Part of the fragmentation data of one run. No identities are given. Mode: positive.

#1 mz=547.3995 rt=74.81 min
Peak m/z: 305.0941 323.1564 417.3579 435.2343 487.4327 489.3994 529.5001 530.4167 538.4274
Intensity: 999 181 43 604 54 47 252 577 58

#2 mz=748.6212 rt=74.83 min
Peak m/z: 184.0254 185.0655 364.3566 688.9022 689.9935 720.8508 730.2544 730.9146 731.6171
Intensity: 999 40 70 43 35 30 78 142 52

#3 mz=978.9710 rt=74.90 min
Peak m/z: 565.8464 574.5460 575.5446 677.6858 691.8396 703.9515 705.7488 719.9037 721.1443 793.4650 832.7335 836.6573 866.9819 875.6897 881.3995 893.4540 907.9221 915.5488 918.4810 920.7601 934.8900 937.0669 938.0524 939.0864 944.2076 948.3024 960.7928 961.8735
Intensity: 156 282 226 102 242 140 607 229 155 130 109 103 249 101 117 192 133 148 359 307 213 104 109 123 106 135 999 867

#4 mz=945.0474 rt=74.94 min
Peak m/z: 309.0833 490.5604 521.7041 579.5098 605.7645 615.4674 677.9325 761.7479 766.8553 787.9686 823.5278 833.0422 840.6803 867.9143 880.4309 885.7361 886.7240 887.8655 904.7772 909.8456 911.0349 912.0591 913.3375 914.1755 916.3228 926.8646 927.9443 936.1229
Intensity: 83 77 78 74 66 69 58 232 97 70 60 67 127 74 103 170 58 147 56 68 56 74 326 72 133 365 999 92

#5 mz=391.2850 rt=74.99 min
Peak m/z: 113.0989 148.9419 166.9749 261.0440 279.1176 373.2722
Intensity: 242 806 166 225 999 44

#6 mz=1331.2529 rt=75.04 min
Peak m/z: 443.4031 462.6647 487.2603 566.5840 597.8596 644.5947 711.5135 823.7054 947.6365 955.9607 1009.7190 1063.7406 1090.5609 1149.1069 1201.4824 1226.5823 1232.4229 1258.3265 1270.5476 1275.9801 1279.5616 1281.3096 1282.4672 1296.6439 1299.4366 1314.0203 1315.3104 1316.3441
Intensity: 91 127 183 99 133 121 149 98 104 201 113 161 120 98 140 113 146 133 191 95 96 107 172 213 95 999 290 92

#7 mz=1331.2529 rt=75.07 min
Peak m/z: 433.4127 439.6556 537.7665 674.6257 743.7952 749.6864 750.6274 751.7892 841.9788 934.7523 953.6575 1031.6912 1194.8289 1243.4122 1258.1752 1271.1235 1273.2375 1280.5009 1285.4155 1288.2286 1289.6044 1294.9474 1299.6293 1301.4916 1312.5117 1313.4293 1314.2732 1328.1278
Intensity: 385 344 465 659 333 393 277 294 405 340 344 276 349 571 364 999 378 290 855 283 417 330 826 967 907 998 470 324

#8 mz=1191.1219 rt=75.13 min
Peak m/z: 318.3018 389.0421 390.1149 546.4784 806.4323 825.8961 867.8928 889.6825 903.4343 909.8136 1079.2605 1089.3345 1106.3156 1112.0770 1129.3295 1131.1549 1135.2850 1138.5033 1142.5276 1143.9282 1153.1434 1163.3186 1172.3259 1173.2687 1174.2533 1175.1880 1181.8394 1189.3495
Intensity: 160 100 145 299 130 180 412 159 185 115 122 215 217 99 208 149 347 150 275 151 159 93 324 999 110 237 683 154

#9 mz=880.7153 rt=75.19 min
Peak m/z: 183.9787 526.6182 578.8109 579.6534 592.6351 599.6438 739.8710 769.0327 808.6278 820.6797 821.7892 838.2914 848.9191 862.9407 863.9441
Intensity: 999 31 37 79 32 39 50 45 34 175 501 45 44 97 81

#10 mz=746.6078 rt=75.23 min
Peak m/z: 184.0274 547.4075 605.6512 686.7354 727.8400 728.7360 729.6808
Intensity: 999 184 44 42 59 89 59

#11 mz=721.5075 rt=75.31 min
Peak m/z: 184.0200 185.0764 281.2341 353.2006 419.2946 435.2358 489.6901 516.2039 533.6359 537.4800 549.4018 574.9564 581.5267 593.4364 594.4559 595.5831 633.5490 641.3497 661.5320 665.8396 675.9291 678.3979 686.4265 691.5024 702.7927 703.6460 704.6642 712.2108
Intensity: 999 87 34 49 36 37 40 44 48 63 39 37 43 86 144 151 40 56 173 72 39 46 69 121 109 626 93 185

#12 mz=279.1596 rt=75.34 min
Peak m/z: 111.1467 139.1096 147.0955 149.0048 165.1919 167.0371 175.1328 179.1862 193.0770 205.0865 209.1021 219.1749 221.1372 233.1638 237.1605 243.0529 251.1783 261.2500 262.0666
Intensity: 55 86 48 36 49 265 43 84 59 308 41 82 93 214 147 47 78 999 67

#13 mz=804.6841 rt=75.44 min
Peak m/z: 183.9787 184.9635 566.6519 591.4340 786.6880
Intensity: 999 40 43 33 68

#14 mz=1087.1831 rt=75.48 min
Peak m/z: 389.2326 428.7265 493.9460 586.1183 603.7449 684.8643 690.6646 732.9692 765.4624 766.8026 785.3792 834.7953 851.8705 852.8121 886.8718 994.6263 1007.9875 1043.0189 1048.4020 1050.1584 1051.4241 1056.4722 1058.5878 1061.3474 1064.3990 1069.2262
Intensity: 53 114 145 303 173 336 322 315 376 416 125 143 128 152 611 371 365 411 196 538 800 96 54 278 116 999

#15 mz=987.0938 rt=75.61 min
Peak m/z: 389.9792 424.0482 530.5253 601.6410 603.6335 617.4645 687.7739 719.2592 799.7217 801.7721 824.8048 852.9167 887.5953 892.6976 926.8203 928.9594 946.1345 949.2371 950.1821 951.3323 952.2148 956.0468 959.5419 968.9200 970.0458 970.8562 977.7664 987.1025
Intensity: 58 115 79 71 77 55 189 55 77 79 92 61 55 49 97 124 82 53 57 86 86 120 64 459 959 76 128 999

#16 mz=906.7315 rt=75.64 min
Peak m/z: 183.9975 283.2271 311.2758 341.1583 355.0483 429.2042 485.1666 531.3998 595.8535 599.4594 605.4752 606.6126 607.6313 625.7198 633.6768 683.5150 724.7778 736.8185 794.8641 846.7622 847.7072 848.6281 869.0277 872.1591 874.9336 888.5747 889.2206 889.8508
Intensity: 999 73 82 64 144 309 71 73 89 77 124 62 224 129 135 64 65 76 63 213 516 86 58 106 109 423 300 415

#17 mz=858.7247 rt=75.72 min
Peak m/z: 183.9736 184.9736 186.0604 746.9182 799.1313 814.9639 840.3480 841.3031
Intensity: 999 206 73 32 55 36 78 306

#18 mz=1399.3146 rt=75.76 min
Peak m/z: 414.4527 596.6180 732.3783 822.5154 926.4183 944.0216 1042.9849 1079.9847 1154.5797 1170.4542 1193.2858 1207.9062 1260.3507 1280.0084 1283.0520 1333.8044 1334.8424 1341.1521 1351.4840 1355.9801 1364.4553 1370.3170 1372.7159 1374.8051 1381.7800 1382.6265 1383.6576 1397.6890
Intensity: 396 363 321 429 462 297 573 326 284 621 355 659 268 668 456 358 325 309 366 526 348 575 272 442 999 851 670 275

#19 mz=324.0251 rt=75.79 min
Peak m/z: 263.3305 264.0140 264.9896 268.2845 305.3433 306.2103 307.2939
Intensity: 58 999 502 33 61 215 106

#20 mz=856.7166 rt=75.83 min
Peak m/z: 183.9949 838.8817
Intensity: 999 31

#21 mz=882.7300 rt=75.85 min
Peak m/z: 183.9983 185.0342 699.4316 742.0203 771.0031 822.7740 823.5897 824.7504 864.8300 865.6517
Intensity: 999 53 40 58 30 50 82 59 135 62

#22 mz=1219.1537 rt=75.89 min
Peak m/z: 493.4445 623.1293 633.4415 671.6339 783.2794 789.6406 845.4672 852.9645 865.6754 883.6222 917.9379 920.9779 930.8600 935.6525 948.7903 1013.2836 1026.1416 1143.1337 1159.6383 1160.9567 1170.3624 1176.2850 1177.4766 1191.8895 1196.3470 1201.2401 1201.9111 1202.5317
Intensity: 540 286 190 360 489 180 165 174 337 218 999 177 180 332 201 166 234 149 371 368 388 140 724 372 392 928 403 941

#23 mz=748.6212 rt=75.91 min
Peak m/z: 184.0255 185.0363 364.2726 385.3033 729.9937 730.7456 731.7148
Intensity: 999 37 86 31 43 120 84

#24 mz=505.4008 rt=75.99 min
Peak m/z: 203.1793 249.2986 295.1720 319.2915 323.3115 393.0566 404.1452 411.3470 417.3024 429.3945 441.7511 445.3124 446.3359 447.2236 461.3117 463.3883 469.3604 470.4280 474.4430 477.6974 487.4109 488.2976 489.1144 496.3236 496.9904
Intensity: 34 32 40 31 30 38 60 47 33 46 44 126 48 67 54 36 70 47 31 59 999 245 30 69 159

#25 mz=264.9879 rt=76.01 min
Peak m/z: 221.9925 222.9764 223.9780 224.9787 241.9875 247.9718 264.9867
Intensity: 82 999 442 152 40 37 415

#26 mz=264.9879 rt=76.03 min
Peak m/z: 111.0936 123.0921 138.0711 139.1046 153.1631 163.1787 169.1281 191.2161 206.0676 207.1376 208.0926 209.1242 219.1235 221.0777 229.1886 233.1699 237.1347 246.2755 247.1730 248.1885
Intensity: 45 46 47 49 43 38 35 40 60 80 38 46 89 31 48 36 77 126 999 62

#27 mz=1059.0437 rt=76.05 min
Peak m/z: 304.9521 385.8574 389.9742 405.3578 425.8834 614.7509 674.8201 703.7820 715.3462 864.4219 908.8363 940.0592 968.3883 985.1847 985.9758 988.3041 1000.0686 1009.3790 1010.2463 1011.3571 1015.1464 1016.2576 1021.4208 1026.5654 1036.7134 1041.1337 1042.4557
Intensity: 306 309 160 78 74 130 270 474 164 116 282 150 250 236 547 369 351 251 286 284 178 173 72 396 239 999 918

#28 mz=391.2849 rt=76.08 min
Peak m/z: 113.0427 148.9490 166.9870 261.0459 279.1172
Intensity: 272 789 173 193 999

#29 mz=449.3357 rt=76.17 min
Peak m/z: 141.1810 142.1727 169.1162 207.2221 290.2629 291.2478 307.2306 308.2470 309.3462 337.3152 361.2016 364.7833 371.3951 375.4260 387.3582 388.4202 389.2020 390.3138 391.1529 391.9456 405.2197 406.0392 407.1996 408.2778 413.4316 421.4695 431.3569 432.4027
Intensity: 77 75 35 34 144 183 47 52 107 39 53 73 67 56 52 48 180 62 234 46 62 56 64 76 63 40 999 260

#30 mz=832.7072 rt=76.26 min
Peak m/z: 184.0208 185.0889 186.0364 355.1594 772.4790 814.7155 815.7384 823.7736
Intensity: 999 254 78 79 40 130 66 45

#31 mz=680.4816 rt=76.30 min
Peak m/z: 337.3818 367.1896 379.3947 455.0927 532.4674 549.9704 551.2897 568.6207 575.5375 591.2720 602.2748 603.6800 604.3409 614.7495 617.2313 618.9062 619.8477 620.9938 622.2005 624.4338 627.5690 635.5836 645.5161 648.6366 658.9173 662.5128 663.5312 671.5093
Intensity: 49 42 41 47 37 38 38 34 35 36 61 62 48 51 41 64 79 111 117 293 56 48 153 106 81 999 801 39

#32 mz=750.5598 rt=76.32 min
Peak m/z: 184.0211 185.0764 186.0234 378.2160 387.3917 390.3178 453.4315 493.7266 550.6506 611.5951 623.5541 662.3647 675.7440 678.3564 689.9498 690.6803 691.9124 692.8590 707.4901 712.4058 718.7607 732.4355 733.5292
Intensity: 999 206 39 34 131 276 37 38 45 39 41 61 34 31 45 104 194 69 42 42 32 242 140

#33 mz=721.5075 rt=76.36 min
Peak m/z: 184.0069 185.0779 451.0849 475.4666 477.4871 482.5247 499.0191 503.4226 580.4377 581.4766 583.5350 595.4016 619.4686 661.7610 662.7699 663.5604 665.4280 670.1118 679.6820 684.5355 686.5487 689.4055 694.3364 702.8068 703.5580 704.7056 711.8824 713.2743
Intensity: 999 80 51 44 41 53 37 42 63 42 36 63 36 160 47 64 46 79 55 36 41 50 38 181 473 147 43 39

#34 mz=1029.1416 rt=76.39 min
Peak m/z: 389.0626 390.0554 453.0725 478.3807 505.7724 624.6215 661.4952 683.7929 731.9508 755.6272 757.5061 888.8870 910.8154 917.0983 939.6602 966.2726 967.1620 968.7894 969.4838 970.6957 992.6132 993.3867 998.5239 1008.8059 1010.1930 1011.0229 1012.1426 1013.2874
Intensity: 80 82 83 81 90 66 79 72 65 67 62 68 92 89 64 109 96 253 133 355 202 81 64 62 231 360 999 66

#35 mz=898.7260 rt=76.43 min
Peak m/z: 184.0601 392.4605 410.3642 566.3407 577.5030 599.6974 600.5562 601.6132 616.6821 625.7062 647.8396 715.6415 723.5708 757.8152 786.3600 786.9652 806.8302 838.9204 839.8652 854.1661 863.1887 863.8389 864.9952 867.6030 869.8152 880.3345 881.2766 881.9382
Intensity: 909 50 53 40 76 53 62 154 93 41 52 42 53 58 90 113 55 108 212 69 64 44 56 64 90 130 485 999

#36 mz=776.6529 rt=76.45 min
Peak m/z: 184.0081 185.1235 591.3346 758.7001 759.6182 765.2725
Intensity: 999 50 78 99 111 55

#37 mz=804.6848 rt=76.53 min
Peak m/z: 184.0074 786.8909
Intensity: 999 51

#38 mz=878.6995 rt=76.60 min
Peak m/z: 184.0309 695.7596 819.6844 861.8003
Intensity: 47 33 999 31

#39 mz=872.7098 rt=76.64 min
Peak m/z: 184.0401 184.8706 534.5968 555.3320 575.7170 599.6428 608.6885 616.5457 687.7657 813.0271 813.6930 814.8644 825.2274 831.2556 832.9626 835.9072 836.9874 842.6322 854.3785 855.2830 855.9335
Intensity: 999 44 52 32 58 32 34 32 42 62 58 54 30 51 47 47 45 59 126 152 259

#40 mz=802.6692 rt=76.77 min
Peak m/z: 184.0160 757.8793 784.4762 785.6438
Intensity: 999 38 51 31

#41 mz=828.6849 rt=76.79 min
Peak m/z: 183.9919 560.5740 588.5810 687.8159 768.9401 769.6757 796.0723 810.6716 811.6084 820.2765
Intensity: 999 34 45 35 56 95 34 144 175 45

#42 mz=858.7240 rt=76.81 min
Peak m/z: 184.0377 185.0143 186.0743 478.3516 602.4437 717.9043 784.7294 798.7831 801.0128 813.4662 815.7317 817.2321 826.7675 840.1427 840.9501 841.7100
Intensity: 999 213 79 34 56 40 41 51 37 34 50 30 53 42 234 167

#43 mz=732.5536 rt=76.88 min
Peak m/z: 184.0943 301.3119 476.5714 494.4120 503.4733 547.3588 568.3062 591.8141 601.9920 608.5206 630.4401 638.4532 647.7592 652.0155 657.6472 672.3881 673.5264 674.4272 680.6406 686.5201 688.6556 690.4290 697.0000 710.1620 713.7860 714.6063 715.5931 716.5399
Intensity: 999 42 35 55 41 358 51 94 35 36 62 85 40 39 93 268 46 48 53 41 51 53 48 34 384 427 466 35

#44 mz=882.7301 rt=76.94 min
Peak m/z: 184.0127 392.3920 506.4968 525.5850 600.7578 616.6113 625.8129 697.2886 770.8468 782.6271 822.3837 823.5244 824.6464 847.7003 864.1439 864.9326
Intensity: 999 34 33 30 63 34 32 35 56 35 96 116 37 47 38 75

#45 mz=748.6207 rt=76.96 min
Peak m/z: 184.0127 185.0142 364.3470 729.7269 730.6409 731.6232 739.6942
Intensity: 999 66 72 37 109 77 45

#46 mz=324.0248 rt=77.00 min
Peak m/z: 212.0472 235.1418 261.0028 264.0125 265.1009 266.1748 268.2425 281.2267 282.1330 288.3385 305.2322 306.3187 307.2358
Intensity: 35 40 53 999 457 51 62 41 42 44 100 236 64

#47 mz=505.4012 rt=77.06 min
Peak m/z: 281.2140 314.8268 351.2764 379.3163 380.1883 411.2997 420.2519 429.3647 431.4599 444.4776 445.1804 446.3730 447.2678 448.3361 449.4581 459.4023 463.3571 470.2235 487.3970 488.4175 496.7979
Intensity: 40 42 34 52 31 47 68 38 50 51 206 54 152 46 40 49 68 83 999 341 162

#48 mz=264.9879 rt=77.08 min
Peak m/z: 221.9925 222.9766 223.9781 224.9788 241.9875 247.9721 264.9868
Intensity: 91 999 510 195 34 49 729

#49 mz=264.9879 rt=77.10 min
Peak m/z: 97.0700 123.1582 124.0377 135.1755 137.1343 149.1176 157.1793 163.1091 175.1520 181.0829 185.1953 204.2139 205.1840 206.0849 207.1483 209.2320 219.2076 223.0912 236.2466 246.1637 247.1822 248.1823
Intensity: 35 32 32 78 57 119 48 50 36 149 35 40 169 34 143 99 103 61 45 95 999 90

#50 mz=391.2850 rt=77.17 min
Peak m/z: 113.0858 148.9835 166.9829 260.2737 261.1146 279.1374 373.2786
Intensity: 306 844 170 31 204 999 57

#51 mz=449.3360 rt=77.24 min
Peak m/z: 99.0434 141.1834 142.1665 178.9310 289.1999 290.2498 291.1478 309.1270 333.2697 335.3268 343.7548 347.0916 353.0636 364.9440 380.2862 389.0913 390.1246 391.1479 393.1343 404.2365 406.0417 407.0652 413.3030 421.3194 431.3837 432.2304 433.1983 440.2965
Intensity: 96 172 129 77 102 318 313 72 119 106 87 132 75 111 60 491 57 422 55 76 106 213 85 63 999 185 90 176

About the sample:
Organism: Homo sapiens
Mass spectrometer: LTQ Orbitrap Velos
Study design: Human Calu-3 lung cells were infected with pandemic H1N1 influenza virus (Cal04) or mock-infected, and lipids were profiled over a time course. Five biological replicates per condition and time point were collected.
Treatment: mock infection
Time: 7 h
Material: cultured lung cells, lipid extract
Extract: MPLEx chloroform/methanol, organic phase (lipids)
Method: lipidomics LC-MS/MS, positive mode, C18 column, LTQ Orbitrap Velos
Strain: Calu-3
Data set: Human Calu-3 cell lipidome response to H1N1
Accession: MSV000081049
